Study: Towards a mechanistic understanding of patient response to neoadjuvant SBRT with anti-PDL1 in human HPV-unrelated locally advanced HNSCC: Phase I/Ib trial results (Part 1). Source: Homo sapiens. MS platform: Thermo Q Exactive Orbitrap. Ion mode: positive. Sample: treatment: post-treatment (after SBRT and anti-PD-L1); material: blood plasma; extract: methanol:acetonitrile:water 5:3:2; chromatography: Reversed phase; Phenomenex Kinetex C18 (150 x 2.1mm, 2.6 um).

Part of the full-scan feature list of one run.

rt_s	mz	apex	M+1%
104	283.175	2.3e5	-
104	318.191	2.2e5	-
104	555.176	2.0e5	-
104	178.134	1.9e5	-
104	304.175	1.8e5	-
104	158.118	1.5e5	-
104	244.154	1.4e5	-
104	102.536	1.4e5	-
104	314.180	1.2e5	-
104	527.183	1.1e5	-
104	262.037	1.1e5	-
104	103.051	1.0e5	-
104	328.232	8.8e4	-
104	109.522	7.4e4	-
104	298.082	7.3e4	-
104	607.169	6.4e4	-
104	183.102	6.3e4	-
104	269.211	5.8e4	-
104	609.146	5.2e4	-
104	180.065	4.8e4	-
104	84.067	4.3e4	-
104	175.533	4.1e4	-
105	123.041	2.3e5	-
105	327.201	1.7e5	-
105	337.062	1.4e5	-
105	127.050	1.2e5	-
105	164.067	1.1e5	-
105	223.988	1.1e5	-
105	332.206	8.2e4	-
105	158.096	8.2e4	-
105	143.107	6.3e4	-
105	130.069	5.9e4	-
105	168.077	5.6e4	-
105	175.012	5.5e4	-
105	123.081	5.3e4	-
105	268.104	2.2e5	-
105	358.207	1.6e5	-
105	80.050	1.4e5	-
105	295.929	1.2e5	-
105	290.306	1.1e5	-
105	175.071	9.7e4	-
105	140.071	9.3e4	-
105	167.107	8.9e4	-
105	371.227	8.6e4	-
105	127.075	6.7e4	-
105	287.149	6.1e4	-
105	94.547	5.5e4	-
105	174.112	5.3e4	-
105	130.159	2.7e5	-
105	763.632	2.2e5	-
105	263.139	1.8e5	-
105	175.054	1.7e5	-
105	316.121	1.6e5	-
105	190.090	1.4e5	-
105	135.102	9.6e4	-
105	818.175	7.5e4	-
105	149.071	7.0e4	-
105	208.039	6.8e4	-
105	153.091	6.6e4	-
105	123.049	6.0e4	-
105	156.102	5.8e4	-
105	157.086	4.4e4	-
106	280.154	2.7e5	-
106	824.248	1.8e5	-
106	476.306	1.8e5	-
106	721.285	1.7e5	-
106	721.469	1.3e5	-
106	97.992	1.3e5	-
106	887.574	1.2e5	-
106	82.066	9.6e4	-
106	763.567	9.6e4	-
106	190.050	7.8e4	-
106	94.546	6.7e4	-
106	118.032	6.0e4	-
106	769.367	2.1e5	-
106	721.343	1.9e5	-
106	769.434	1.5e5	-
106	887.421	1.4e5	-
106	887.807	9.0e4	-
106	769.167	1.6e5	-
106	197.128	9.0e4	-
106	820.463	8.4e4	-
107	737.507	1.4e5	-
107	342.110	1.3e5	-
107	340.259	1.1e5	-
107	829.569	1.1e5	-
107	241.203	1.5e5	-
107	73.066	6.8e4	-
107	260.185	2.8e5	-
107	737.730	1.4e5	-
108	180.065	2.0e5	-
108	118.065	1.5e5	-
108	171.138	1.2e5	-
108	657.234	1.9e5	-
108	851.286	1.3e5	-
109	366.139	2.2e5	-
109	152.071	1.5e5	-
109	292.102	2.3e5	-
109	781.045	2.2e5	-
109	121.029	1.9e5	-
109	204.087	1.5e5	-
110	172.133	1.8e5	-
110	155.107	1.1e5	-
110	82.066	8.6e4	-
111	180.102	2.0e5	-
111	109.102	1.6e5	-
111	203.066	1.3e5	-
111	354.056	1.3e5	-
111	389.111	1.2e5	-
111	169.133	9.8e4	-
111	90.092	9.3e4	-
111	237.097	8.8e4	-
111	283.263	7.9e4	-
111	175.071	7.6e4	-
111	149.071	7.0e4	-
111	117.066	6.0e4	-
111	257.168	5.5e4	-
111	299.061	4.9e4	-
111	251.185	1.5e5	-
111	143.081	1.4e5	-
111	83.486	1.3e5	-
111	337.062	1.3e5	-
111	82.639	1.3e5	-
111	165.031	1.3e5	-
111	219.123	1.3e5	-
111	373.097	1.3e5	-
111	304.175	1.2e5	-
111	227.154	1.2e5	-
111	86.061	1.1e5	-
111	75.056	1.1e5	-
111	630.192	1.1e5	-
111	123.049	1.0e5	-
111	371.327	9.7e4	-
111	81.071	9.6e4	-
111	125.071	9.4e4	-
111	151.035	9.3e4	-
111	331.044	8.8e4	-
111	367.991	8.1e4	-
111	104.071	7.3e4	-
111	135.080	7.0e4	-
111	167.107	6.6e4	-
111	160.080	6.1e4	-
111	186.222	6.2e4	-
112	116.107	1.2e5	-
112	97.992	1.1e5	-
112	112.018	9.9e4	-
112	167.998	8.5e4	-
112	85.067	6.3e4	-
112	190.090	6.2e4	-
112	349.017	5.9e4	-
112	300.217	5.8e4	-
112	125.986	5.8e4	-
112	279.159	1.9e5	-
112	164.067	1.6e5	-
112	344.014	1.5e5	-
112	337.014	1.5e5	-
112	508.188	1.4e5	51
112	556.173	1.2e5	-
112	83.040	1.2e5	-
112	464.131	1.1e5	-
112	480.156	9.3e4	-
112	703.213	8.2e4	-
112	255.232	7.9e4	-
112	198.149	7.1e4	-
112	124.076	6.6e4	-
112	702.212	6.5e4	-
112	180.044	6.4e4	-
112	174.012	6.2e4	-
112	122.060	6.0e4	-
112	178.084	5.7e4	-
112	229.143	5.4e4	-
112	124.051	5.1e4	-
112	263.087	4.8e4	-
112	233.138	4.5e4	-
112	312.216	2.8e5	17
112	190.071	2.0e5	-
112	146.060	1.9e5	-
112	223.988	1.9e5	-
112	111.021	1.9e5	-
112	342.014	1.6e5	-
112	555.176	1.5e5	-
112	127.112	1.4e5	-
112	302.232	1.4e5	-
112	128.107	1.3e5	-
112	332.206	1.2e5	-
112	656.225	1.2e5	57
112	94.546	1.2e5	-
112	215.128	1.1e5	-
112	187.096	1.1e5	-
112	583.207	1.1e5	-
112	199.169	1.0e5	-
112	131.534	9.7e4	-
112	199.180	8.0e4	-
112	135.117	8.0e4	-
112	130.159	7.8e4	-
112	109.522	7.7e4	-
112	99.056	7.6e4	-
112	113.035	7.5e4	-
112	166.026	7.5e4	-
112	537.148	7.5e4	-
112	149.045	7.4e4	-
112	127.050	7.3e4	-
112	183.102	6.9e4	-
112	141.091	6.7e4	-
112	95.086	6.6e4	-
112	123.081	6.5e4	-
112	372.022	6.4e4	-
112	99.045	6.0e4	-
112	287.149	5.8e4	-
112	70.066	4.6e4	-
113	628.194	2.7e5	54
113	75.101	2.1e5	-
113	378.041	1.6e5	-
113	102.536	1.2e5	-
113	302.019	1.1e5	-
113	130.065	1.1e5	-
113	166.086	9.4e4	-
113	154.086	9.2e4	-
113	584.205	8.1e4	-
113	484.082	7.9e4	-
113	165.091	6.9e4	-
113	212.201	6.3e4	-
113	88.113	6.2e4	-
113	145.122	6.1e4	-
113	100.040	6.0e4	-
113	227.164	5.5e4	-
113	100.113	5.5e4	-
113	111.092	5.5e4	-
113	194.117	5.4e4	-
113	144.138	5.4e4	-
113	348.013	3.9e4	-
113	103.051	1.0e5	-
113	83.082	1.0e5	-
113	129.055	9.3e4	-
113	115.076	5.1e4	-
113	168.065	4.2e4	-
113	200.201	3.4e4	-
114	83.487	7.4e4	-
114	309.227	6.9e4	-
114	330.227	6.1e4	-
114	195.138	5.7e4	-
114	228.232	5.4e4	-
114	322.077	4.0e4	-
114	582.206	2.7e5	-
114	102.067	2.5e5	-
114	176.070	1.9e5	-
114	264.180	1.3e5	-
114	85.068	1.2e5	-
114	107.071	1.2e5	-
114	144.102	1.1e5	-
114	338.232	1.1e5	-
114	240.180	1.0e5	-
114	358.258	9.6e4	-
114	142.123	9.2e4	-
114	89.060	9.1e4	-
114	519.138	8.9e4	-
114	185.114	8.7e4	-
114	381.986	8.6e4	-
114	131.053	8.3e4	-
114	585.270	8.0e4	-
114	116.053	7.8e4	-
114	446.120	6.5e4	-
114	211.169	6.3e4	-
114	112.076	6.2e4	-
114	207.159	5.7e4	-
114	369.024	5.0e4	-
114	139.075	4.9e4	-
114	299.258	4.7e4	-
114	274.183	4.6e4	-
114	118.032	4.3e4	-
114	83.081	1.4e5	-
114	115.039	1.0e5	-
114	230.175	7.5e4	-
114	168.077	4.9e4	-
114	151.061	4.2e4	-
115	69.046	1.3e5	-
115	85.085	1.2e5	-
115	814.686	8.9e4	-
115	593.157	7.3e4	-
115	173.078	5.2e4	-
115	101.060	4.8e4	-
115	130.123	4.7e4	-
115	256.263	4.1e4	-
115	482.324	8.6e4	-
115	212.164	8.4e4	-
115	271.227	8.4e4	-
115	500.276	7.5e4	-
115	788.428	6.3e4	-
115	610.183	6.0e4	-
115	443.067	5.4e4	-
115	114.559	5.0e4	-
115	380.255	5.0e4	-
115	85.077	4.8e4	-
115	810.410	4.7e4	-
115	115.077	4.5e4	-
115	207.174	4.4e4	-
115	149.060	7.8e4	-
115	143.107	5.4e4	-
115	269.211	5.3e4	-
115	384.274	3.4e4	-
116	328.248	2.9e5	18
116	307.201	1.8e5	-
116	676.546	1.7e5	26
116	98.985	1.6e5	-
116	508.376	1.5e5	31
116	441.070	1.3e5	-
116	82.639	1.1e5	-
116	155.047	1.1e5	-
116	360.274	1.1e5	-
116	171.076	1.0e5	-
116	690.562	1.0e5	-
116	213.185	8.0e4	-
116	139.112	8.0e4	-
116	787.662	7.5e4	-
116	361.201	7.0e4	-
116	344.289	6.9e4	-
116	115.074	6.7e4	-
116	478.292	6.6e4	-
116	468.308	6.1e4	-
116	85.061	5.4e4	-
116	179.106	5.3e4	-
116	129.127	5.1e4	-
116	205.086	5.0e4	-
116	127.016	4.7e4	-
116	269.201	4.4e4	-
116	142.050	4.3e4	-
116	281.138	4.3e4	-
116	703.213	3.9e4	-
116	280.162	3.6e4	-
116	391.284	3.1e4	-
116	83.041	1.5e5	-
116	111.081	5.1e4	-
116	369.351	4.0e4	-
116	370.087	1.8e5	-
116	226.216	1.1e5	-
116	200.164	5.6e4	-
116	197.153	5.3e4	-
116	372.084	4.9e4	-
116	87.081	4.5e4	-
116	348.014	2.7e4	-
117	466.316	2.7e5	34
117	340.248	1.7e5	26
117	140.011	1.6e5	-
117	216.196	9.0e4	-
117	185.077	8.3e4	-
117	352.792	7.7e4	-
117	357.278	6.3e4	-
117	190.050	6.1e4	-
117	181.122	5.4e4	-
117	727.572	5.1e4	-
117	267.185	4.7e4	-
117	481.348	4.3e4	-
117	315.264	4.3e4	-
117	480.308	4.1e4	-
117	182.081	4.1e4	-
117	100.051	4.1e4	-
117	170.081	3.7e4	-
117	322.077	3.6e4	-
117	456.331	5.5e4	-
117	175.071	3.1e4	-
117	85.068	1.2e5	-
117	330.263	8.9e4	-
117	229.143	4.5e4	-
118	347.221	4.0e4	-
118	125.082	2.9e4	-
118	151.075	2.6e4	-
118	508.339	9.6e4	-
118	566.321	9.0e4	-
118	796.582	8.6e4	49
118	804.550	7.6e4	61
118	476.276	7.3e4	-
118	725.556	6.6e4	52
118	131.082	5.4e4	-
118	137.096	4.1e4	-
118	815.692	4.0e4	-
118	534.295	3.6e4	-
118	594.158	2.5e4	-
119	542.323	2.5e5	26
119	689.558	2.4e5	-
119	768.588	2.1e5	47
119	502.292	2.0e5	32
119	302.214	2.0e5	-
119	105.043	1.9e5	-
119	240.232	1.8e5	-
119	729.589	1.8e5	50
119	785.649	1.8e5	62
119	81.045	1.7e5	-
119	811.666	1.7e5	64
119	813.682	1.7e5	-
119	510.355	1.7e5	34
119	301.285	1.7e5	-
119	482.360	1.6e5	31
119	151.112	1.6e5	-
119	794.604	1.5e5	59
119	352.291	1.5e5	-
119	759.634	1.4e5	-
119	480.344	1.3e5	-
119	766.573	1.3e5	57
119	125.000	1.3e5	-
119	834.599	1.2e5	50
